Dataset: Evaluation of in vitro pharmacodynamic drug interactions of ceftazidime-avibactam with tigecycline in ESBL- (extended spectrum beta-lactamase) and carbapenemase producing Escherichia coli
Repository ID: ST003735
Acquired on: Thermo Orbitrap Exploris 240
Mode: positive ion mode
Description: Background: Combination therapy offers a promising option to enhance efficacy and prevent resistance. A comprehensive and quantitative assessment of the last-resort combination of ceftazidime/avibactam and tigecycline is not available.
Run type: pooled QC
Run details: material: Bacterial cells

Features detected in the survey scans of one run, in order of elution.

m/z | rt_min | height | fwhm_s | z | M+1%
214.0861 | 4.86 | 1.2e6 | 11 | - | -
122.0963 | 4.86 | 8.6e5 | 11 | - | -
409.2159 | 4.86 | 6.2e5 | 19 | - | -
516.3387 | 4.88 | 2.6e6 | 14 | - | -
70.0650 | 4.89 | 4.9e6 | 15 | - | -
634.3075 | 4.89 | 1.0e6 | 18 | - | -
258.1816 | 4.89 | 8.7e5 | 8 | - | -
352.1631 | 4.89 | 7.2e5 | 20 | - | -
550.3229 | 4.91 | 6.3e6 | 14 | 1 | 30
610.3549 | 4.91 | 3.1e6 | 15 | 1 | 31
158.0963 | 4.91 | 1.4e6 | 9 | - | -
440.2137 | 4.91 | 8.2e5 | 17 | - | -
157.0970 | 4.91 | 6.8e5 | 17 | - | -
540.2896 | 4.91 | 5.5e5 | 6 | - | -
147.1126 | 4.91 | 5.4e5 | 107 | - | -
288.1915 | 4.92 | 5.2e6 | 15 | - | -
326.1473 | 4.92 | 2.6e6 | 11 | 1 | 13
408.2126 | 4.92 | 2.5e6 | 16 | - | -
256.1696 | 4.92 | 2.3e6 | 8 | - | -
197.1283 | 4.92 | 1.5e6 | 9 | - | -
171.1126 | 4.92 | 1.2e6 | 11 | - | -
648.3106 | 4.92 | 8.3e5 | 9 | - | -
489.2553 | 4.92 | 7.1e5 | 6 | - | -
632.3371 | 4.92 | 6.9e5 | 10 | - | -
234.1487 | 4.94 | 2.7e6 | 27 | 1 | 20
132.0652 | 4.94 | 7.9e5 | 7 | - | -
636.3591 | 4.94 | 6.9e5 | 13 | - | -
373.2554 | 4.94 | 6.6e5 | 8 | - | -
92.1101 | 4.95 | 2.2e6 | 8 | - | -
310.1734 | 4.95 | 1.4e6 | 7 | - | -
612.3049 | 4.95 | 9.0e5 | 31 | - | -
64.0445 | 4.95 | 6.2e5 | 5 | - | -
257.1739 | 4.97 | 3.7e6 | 9 | 1 | 13
626.3974 | 4.97 | 1.8e6 | 6 | - | -
291.1335 | 4.97 | 1.4e6 | 10 | - | -
289.1949 | 4.97 | 9.4e5 | 5 | - | -
504.2740 | 4.97 | 8.7e5 | 15 | - | -
388.1973 | 4.97 | 7.2e5 | 7 | - | -
145.1334 | 4.97 | 5.9e5 | 8 | - | -
514.3229 | 4.97 | 5.7e5 | 4 | - | -
447.2021 | 4.98 | 8.1e5 | 8 | - | -
143.1177 | 4.98 | 7.3e5 | 12 | - | -
380.2176 | 5.00 | 3.0e6 | 11 | 1 | 18
334.1758 | 5.00 | 2.3e6 | 20 | 1 | 22
492.2125 | 5.00 | 2.0e6 | 7 | - | -
256.1650 | 5.00 | 1.0e6 | 19 | - | -
319.1158 | 5.00 | 5.9e5 | 9 | - | -
351.1311 | 5.00 | 5.7e5 | 5 | - | -
503.2706 | 5.02 | 3.1e6 | 15 | - | -
642.3490 | 5.02 | 8.2e5 | 10 | - | -
557.2957 | 5.02 | 7.3e5 | 7 | - | -
186.1123 | 5.02 | 6.7e5 | 17 | - | -
657.2906 | 5.02 | 5.8e5 | 6 | - | -
254.1678 | 5.03 | 2.5e6 | 6 | - | -
336.1915 | 5.03 | 2.0e6 | 9 | 1 | 29
87.0933 | 5.03 | 1.5e6 | 11 | - | -
393.2104 | 5.03 | 1.2e6 | 11 | - | -
374.1472 | 5.03 | 9.8e5 | 7 | - | -
367.1050 | 5.03 | 8.4e5 | 7 | - | -
371.2650 | 5.03 | 7.9e5 | 14 | - | -
254.1055 | 5.03 | 7.6e5 | 11 | - | -
63.5405 | 5.03 | 6.6e5 | 7 | - | -
293.1605 | 5.03 | 6.6e5 | 18 | - | -
563.3546 | 5.03 | 6.5e5 | 9 | - | -
633.3595 | 5.05 | 3.2e6 | 7 | 1 | 37
133.0988 | 5.05 | 3.2e6 | 14 | - | -
200.1643 | 5.05 | 2.6e6 | 16 | - | -
598.3227 | 5.05 | 1.6e6 | 10 | 1 | 39
591.2803 | 5.05 | 1.5e6 | 8 | 1 | 39
255.1582 | 5.06 | 5.1e6 | 11 | 1 | 12
72.0806 | 5.06 | 2.2e6 | 13 | - | -
624.3818 | 5.06 | 2.0e6 | 9 | - | -
409.1844 | 5.06 | 2.0e6 | 19 | 1 | 17
580.3333 | 5.06 | 1.9e6 | 32 | - | -
725.3384 | 5.06 | 9.4e5 | 6 | - | -
154.0861 | 5.06 | 5.8e5 | 105 | - | -
195.1126 | 5.08 | 2.4e6 | 11 | 1 | 13
158.1174 | 5.08 | 2.4e6 | 38 | - | -
160.1079 | 5.08 | 1.1e6 | 11 | - | -
582.2950 | 5.08 | 9.7e5 | 17 | - | -
230.1860 | 5.09 | 1.5e6 | 13 | - | -
599.3753 | 5.09 | 9.1e5 | 18 | 1 | 48
331.1556 | 5.09 | 6.6e5 | 11 | - | -
414.2341 | 5.09 | 6.0e5 | 20 | - | -
664.4132 | 5.09 | 5.4e5 | 9 | - | -
263.1311 | 5.11 | 1.0e6 | 7 | - | -
254.1721 | 5.11 | 8.7e5 | 10 | - | -
625.3852 | 5.11 | 6.8e5 | 8 | - | -
299.2326 | 5.11 | 6.7e5 | 45 | - | -
84.0805 | 5.11 | 5.7e5 | 10 | - | -
390.1689 | 5.12 | 1.8e6 | 8 | 1 | 17
281.0985 | 5.12 | 1.0e6 | 11 | - | -
74.0599 | 5.14 | 2.8e6 | 11 | - | -
371.2397 | 5.14 | 2.5e6 | 10 | 1 | 17
302.2072 | 5.14 | 1.7e6 | 14 | 1 | 17
372.1764 | 5.16 | 1.4e6 | 45 | - | -
397.2554 | 5.16 | 1.3e6 | 9 | 1 | 19
330.2020 | 5.16 | 7.3e5 | 21 | - | -
322.1758 | 5.16 | 6.9e5 | 9 | - | -
428.2500 | 5.17 | 1.3e6 | 12 | 1 | 24
